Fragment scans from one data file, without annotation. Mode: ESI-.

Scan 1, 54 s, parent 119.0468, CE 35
(57.004, 19)
(59.020, 2)
(73.001, 24)
(73.037, 9)
(75.016, 100)
(101.034, 2)

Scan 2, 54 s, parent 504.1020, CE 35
(308.129, 18)
(309.132, 3)
(384.161, 1)
(405.841, 1)
(406.115, 100)
(406.986, 2)
(407.118, 9)
(485.786, 1)

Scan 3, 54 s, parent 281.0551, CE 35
(131.035, 4)
(159.029, 8)
(236.920, 2)
(237.915, 8)
(243.062, 17)
(244.066, 3)
(245.078, 100)
(246.081, 8)
(262.905, 11)
(263.076, 3)

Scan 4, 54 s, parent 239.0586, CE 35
(123.971, 100)

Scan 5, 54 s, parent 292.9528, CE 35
(194.939, 100)

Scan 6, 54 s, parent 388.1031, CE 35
(290.061, 100)
(291.005, 5)
(291.018, 1)

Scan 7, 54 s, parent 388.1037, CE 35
(290.049, 100)
(290.957, 1)
(291.006, 1)
(291.035, 1)

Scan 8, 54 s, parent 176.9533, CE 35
(158.885, 100)

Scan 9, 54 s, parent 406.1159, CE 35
(308.042, 100)
(309.021, 2)
(309.035, 2)
(309.108, 1)

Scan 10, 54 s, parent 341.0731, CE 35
(243.044, 100)
(243.966, 1)
(244.004, 5)

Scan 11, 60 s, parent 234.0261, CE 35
(191.013, 100)
(192.026, 2)

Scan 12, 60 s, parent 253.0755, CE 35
(124.020, 64)
(128.048, 1)
(133.064, 5)
(180.877, 3)
(216.950, 4)
(234.869, 25)
(234.905, 2)
(235.062, 100)
(236.047, 7)
(236.066, 7)

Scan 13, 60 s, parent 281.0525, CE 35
(74.012, 11)
(86.031, 10)
(116.026, 48)
(120.021, 43)
(128.045, 34)
(151.997, 100)
(162.036, 98)
(183.031, 10)
(194.011, 19)
(237.023, 5)

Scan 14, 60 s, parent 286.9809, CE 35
(166.995, 100)
(167.957, 1)
(168.019, 1)

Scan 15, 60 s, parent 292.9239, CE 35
(194.909, 100)

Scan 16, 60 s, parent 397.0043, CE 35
(167.021, 21)
(191.019, 100)
(192.023, 5)
(193.035, 9)
(292.983, 3)
(310.994, 6)
(334.994, 4)
(353.005, 33)
(354.006, 3)
(378.985, 12)

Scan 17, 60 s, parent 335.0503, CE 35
(166.969, 100)
(167.837, 1)
(167.925, 2)

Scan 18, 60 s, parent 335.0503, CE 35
(166.961, 100)
(167.909, 1)
(167.918, 1)

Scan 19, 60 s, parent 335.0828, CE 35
(167.014, 100)
(167.883, 1)
(167.940, 1)

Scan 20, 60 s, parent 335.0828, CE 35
(166.935, 100)
(167.922, 1)
(167.987, 1)

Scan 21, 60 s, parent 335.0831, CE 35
(166.971, 100)
(167.883, 1)
(167.952, 1)

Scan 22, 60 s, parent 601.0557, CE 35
(335.049, 100)
(336.052, 9)
(397.118, 7)
(433.025, 39)
(502.950, 11)
(503.161, 6)
(503.893, 18)
(512.181, 6)
(582.186, 19)
(583.703, 5)

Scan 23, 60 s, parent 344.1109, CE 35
(212.052, 100)
(213.026, 2)
(213.051, 2)

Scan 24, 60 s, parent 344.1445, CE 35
(212.044, 100)
(212.982, 2)
(213.022, 2)

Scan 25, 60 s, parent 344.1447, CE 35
(212.053, 100)
(213.023, 2)
(213.079, 2)

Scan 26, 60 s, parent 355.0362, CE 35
(165.005, 6)
(166.013, 8)
(167.021, 13)
(186.865, 6)
(241.976, 100)
(242.980, 8)
(265.056, 1)
(336.883, 24)
(337.888, 3)
(338.172, 1)

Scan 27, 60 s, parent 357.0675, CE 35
(124.088, 2)
(167.006, 100)
(167.996, 6)
(241.969, 11)
(257.028, 1)
(338.814, 1)

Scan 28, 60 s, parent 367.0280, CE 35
(168.030, 5)
(170.045, 5)
(196.025, 100)
(197.028, 7)
(214.035, 34)
(248.023, 2)
(277.049, 4)
(305.125, 3)
(349.017, 93)
(350.020, 8)

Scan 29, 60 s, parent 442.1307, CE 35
(344.029, 100)
(345.013, 4)
(345.021, 4)

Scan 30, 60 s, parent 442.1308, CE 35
(344.067, 100)
(345.034, 4)
(345.045, 4)

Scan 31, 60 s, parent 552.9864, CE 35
(191.019, 10)
(286.980, 30)
(335.050, 8)
(357.031, 25)
(361.014, 21)
(384.084, 17)
(384.957, 100)
(455.008, 77)
(455.946, 18)
(509.909, 18)

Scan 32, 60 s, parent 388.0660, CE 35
(290.038, 100)
(290.909, 3)
(290.961, 3)

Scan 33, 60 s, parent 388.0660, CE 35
(290.044, 100)
(291.007, 10)

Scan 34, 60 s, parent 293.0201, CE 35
(96.960, 6)
(124.007, 2)
(124.991, 100)
(165.055, 3)
(167.021, 7)
(173.009, 2)
(173.986, 12)
(222.978, 15)
(256.917, 8)
(274.927, 3)

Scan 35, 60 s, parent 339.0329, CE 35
(151.984, 22)
(186.040, 7)
(191.019, 13)
(207.943, 6)
(234.953, 9)
(239.016, 5)
(294.975, 6)
(321.022, 100)
(321.964, 3)
(322.025, 7)

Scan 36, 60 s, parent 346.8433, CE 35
(310.822, 3)
(327.824, 1)
(328.831, 100)

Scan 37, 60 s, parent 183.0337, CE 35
(69.016, 35)
(85.049, 2)
(96.029, 56)
(97.013, 16)
(113.046, 3)
(122.987, 2)
(126.043, 8)
(139.039, 100)
(140.023, 44)
(140.060, 9)

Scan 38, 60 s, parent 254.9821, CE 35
(96.957, 4)
(99.012, 4)
(111.007, 4)
(112.986, 4)
(124.004, 7)
(129.017, 3)
(173.015, 3)
(175.030, 100)
(176.024, 7)
(238.077, 2)

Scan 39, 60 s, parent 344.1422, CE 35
(212.086, 100)
(213.090, 7)
(243.084, 2)

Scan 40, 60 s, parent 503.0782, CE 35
(311.050, 37)
(334.936, 31)
(357.872, 33)
(402.071, 20)
(404.973, 94)
(405.017, 48)
(405.974, 20)
(459.904, 100)
(484.860, 27)
(484.941, 20)

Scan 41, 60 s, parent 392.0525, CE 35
(124.007, 5)
(167.021, 5)
(199.941, 4)
(223.831, 5)
(224.023, 100)
(225.027, 4)
(257.983, 24)
(267.942, 9)
(301.973, 8)
(364.969, 5)

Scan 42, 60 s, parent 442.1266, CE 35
(343.869, 1)
(344.139, 100)
(345.143, 13)
(424.113, 2)

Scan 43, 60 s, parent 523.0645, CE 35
(241.976, 6)
(354.935, 4)
(354.966, 5)
(355.035, 100)
(355.087, 13)
(356.038, 10)
(410.004, 4)
(424.920, 28)
(424.989, 10)
(504.961, 5)

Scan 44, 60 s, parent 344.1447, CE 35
(212.067, 100)
(213.026, 1)
(213.032, 1)
(213.102, 1)
(326.861, 1)

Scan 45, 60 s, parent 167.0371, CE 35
(69.016, 2)
(96.029, 27)
(97.013, 3)
(98.045, 4)
(123.019, 18)
(123.043, 3)
(124.027, 100)
(124.052, 4)
(142.039, 6)
(148.090, 2)

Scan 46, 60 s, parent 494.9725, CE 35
(326.945, 31)
(327.023, 3)
(353.005, 2)
(396.995, 100)
(397.998, 9)
(451.905, 6)
(476.226, 3)
(476.867, 4)
(476.962, 8)
(477.033, 6)

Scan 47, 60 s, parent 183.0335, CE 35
(69.016, 34)
(85.049, 3)
(96.029, 54)
(97.013, 16)
(113.046, 3)
(122.987, 2)
(126.043, 9)
(139.039, 100)
(140.023, 41)
(140.060, 11)

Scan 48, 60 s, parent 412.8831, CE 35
(314.860, 100)
(394.857, 3)

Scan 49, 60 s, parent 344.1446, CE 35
(212.059, 100)
(213.013, 4)

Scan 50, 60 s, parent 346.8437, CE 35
(310.797, 2)
(327.938, 3)
(328.800, 100)

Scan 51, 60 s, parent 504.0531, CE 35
(308.098, 20)
(309.101, 2)
(405.080, 6)
(405.802, 5)
(406.075, 100)
(407.078, 10)
(455.784, 1)
(485.059, 1)
(485.737, 2)
(486.739, 8)

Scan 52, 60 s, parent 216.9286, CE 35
(198.850, 100)

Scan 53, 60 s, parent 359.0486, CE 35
(111.008, 5)
(167.021, 15)
(168.024, 8)
(191.019, 100)
(192.023, 6)
(241.976, 13)
(242.980, 3)
(254.982, 3)
(298.972, 3)
(341.927, 3)

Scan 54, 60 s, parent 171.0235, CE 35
(78.967, 100)

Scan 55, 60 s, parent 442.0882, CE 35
(275.017, 2)
(343.839, 2)
(344.109, 100)
(345.113, 12)
(424.076, 2)

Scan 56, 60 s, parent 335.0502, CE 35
(166.989, 100)

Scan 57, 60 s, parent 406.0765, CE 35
(308.073, 100)
(309.003, 1)
(309.022, 1)
(309.027, 1)

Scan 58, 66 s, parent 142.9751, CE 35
(87.045, 2)
(96.969, 100)
(98.024, 11)
(98.036, 22)
(99.020, 9)
(99.045, 4)
(125.071, 3)
(126.019, 4)

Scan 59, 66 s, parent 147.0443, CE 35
(85.084, 2)
(128.973, 100)
(130.007, 1)

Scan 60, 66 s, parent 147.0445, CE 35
(85.048, 2)
(85.102, 3)
(102.124, 1)
(129.047, 100)
